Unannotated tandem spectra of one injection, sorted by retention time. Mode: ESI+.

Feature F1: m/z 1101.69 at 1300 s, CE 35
339.22 42
485.25 125
486.26 62
504.21 52
607.28 106
647.22 278
665.29 999
891.43 57
892.44 52
970.58 61
988.39 42
1043.46 193
1083.60 226

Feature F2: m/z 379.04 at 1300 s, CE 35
309.98 300
311.05 999

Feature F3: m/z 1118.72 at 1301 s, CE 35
794.74 92
821.38 107
895.30 99
938.60 215
1045.64 259
1061.19 999
1100.22 80

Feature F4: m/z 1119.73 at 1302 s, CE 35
658.20 890
795.38 520
807.65 999
939.64 944
1008.16 711
1045.27 547

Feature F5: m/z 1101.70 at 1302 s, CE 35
339.19 67
485.33 157
486.28 72
607.32 94
632.23 47
647.21 267
665.35 999
891.42 61
892.35 57
970.31 53
988.37 45
1043.46 182
1083.67 230

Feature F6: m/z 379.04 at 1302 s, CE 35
310.00 323
311.00 999

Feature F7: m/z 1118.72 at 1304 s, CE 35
732.10 257
956.69 257
983.76 208
1038.85 519
1085.28 999
1100.05 189

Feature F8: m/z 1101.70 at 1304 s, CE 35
339.14 56
485.25 169
486.17 78
504.24 70
607.28 86
647.24 314
665.29 999
745.40 43
891.42 68
892.42 61
970.51 80
988.45 58
1043.44 184
1083.58 272

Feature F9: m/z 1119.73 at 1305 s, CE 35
631.96 183
720.61 321
735.65 327
792.16 176
948.86 999
1002.06 572
1002.80 833
1055.44 488
1057.52 358
1061.88 270

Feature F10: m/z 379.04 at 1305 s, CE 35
309.98 298
310.95 999

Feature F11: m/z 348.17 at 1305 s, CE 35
174.14 174
201.10 351
273.03 429
288.26 58
317.07 999
330.23 717
331.24 361

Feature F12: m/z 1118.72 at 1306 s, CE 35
681.34 884
1000.96 999
1008.66 634
1082.41 498

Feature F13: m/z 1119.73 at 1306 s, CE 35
657.03 999
780.00 316
906.32 344
1005.78 154
1028.39 286
1039.06 849
1055.64 220
1061.58 250
1085.21 145

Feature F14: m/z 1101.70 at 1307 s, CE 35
339.26 66
485.27 176
486.30 78
504.24 45
607.28 85
632.29 47
647.38 311
665.21 999
891.33 82
970.44 54
988.41 50
1043.43 173
1083.63 338

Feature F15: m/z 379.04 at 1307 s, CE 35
310.05 408
310.96 999

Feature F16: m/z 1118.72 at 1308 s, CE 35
668.51 616
861.98 757
1016.00 813
1077.51 933
1082.14 999
1087.10 570
1100.11 136

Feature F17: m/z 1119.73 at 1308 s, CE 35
389.34 428
433.76 999
677.71 903
807.78 280
895.34 196
910.67 789
976.17 724
988.77 510
991.00 580
1061.30 258
1083.23 766

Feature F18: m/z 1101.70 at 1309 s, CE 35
339.14 72
485.29 162
486.26 87
504.33 44
607.24 94
647.20 285
665.34 999
745.33 41
891.31 70
892.35 78
970.49 75
988.34 56
1043.44 195
1083.58 316

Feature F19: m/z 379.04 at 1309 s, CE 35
309.98 310
310.94 999

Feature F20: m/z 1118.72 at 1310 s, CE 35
486.50 918
498.06 645
838.23 307
984.44 150
1083.66 572
1086.66 999

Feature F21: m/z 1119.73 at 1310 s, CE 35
504.23 302
754.33 728
773.25 634
782.53 230
890.46 322
921.48 355
1014.31 999
1045.68 437
1101.13 197

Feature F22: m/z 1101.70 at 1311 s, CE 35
339.15 57
485.23 161
486.25 76
504.27 57
607.23 108
647.36 315
665.29 999
891.34 76
892.43 72
970.43 46
988.49 43
1043.48 187
1083.62 304

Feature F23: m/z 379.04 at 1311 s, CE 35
309.98 284
310.97 999

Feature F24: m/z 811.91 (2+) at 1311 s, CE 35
666.29 70
666.95 44
680.45 497
681.44 53
722.75 79
723.57 60
728.15 42
736.99 999
737.93 121
788.62 180
793.75 66
802.24 99
1066.56 47
1164.47 58
1165.59 148
1166.59 66
1222.55 54
1223.58 42

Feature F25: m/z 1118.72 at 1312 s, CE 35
746.90 725
910.20 384
920.35 547
1047.55 999
1082.37 324

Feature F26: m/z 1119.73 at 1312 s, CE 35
668.56 575
795.58 933
863.15 599
973.97 999
1005.26 779
1040.06 589
1102.27 818

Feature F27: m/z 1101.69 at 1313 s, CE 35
339.24 57
485.32 209
486.35 106
504.22 40
607.35 117
647.27 306
665.31 999
891.34 60
892.33 65
970.58 72
988.40 51
1043.55 175
1083.54 348

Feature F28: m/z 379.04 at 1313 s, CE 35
310.05 365
310.97 999

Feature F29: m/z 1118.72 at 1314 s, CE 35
544.75 270
609.11 999
663.20 647
750.93 460
908.75 559
1099.87 897

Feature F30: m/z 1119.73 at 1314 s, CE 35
496.81 291
528.16 171
579.53 123
672.14 177
759.24 81
852.48 362
949.63 343
952.80 135
981.33 185
1065.85 999
1113.82 603
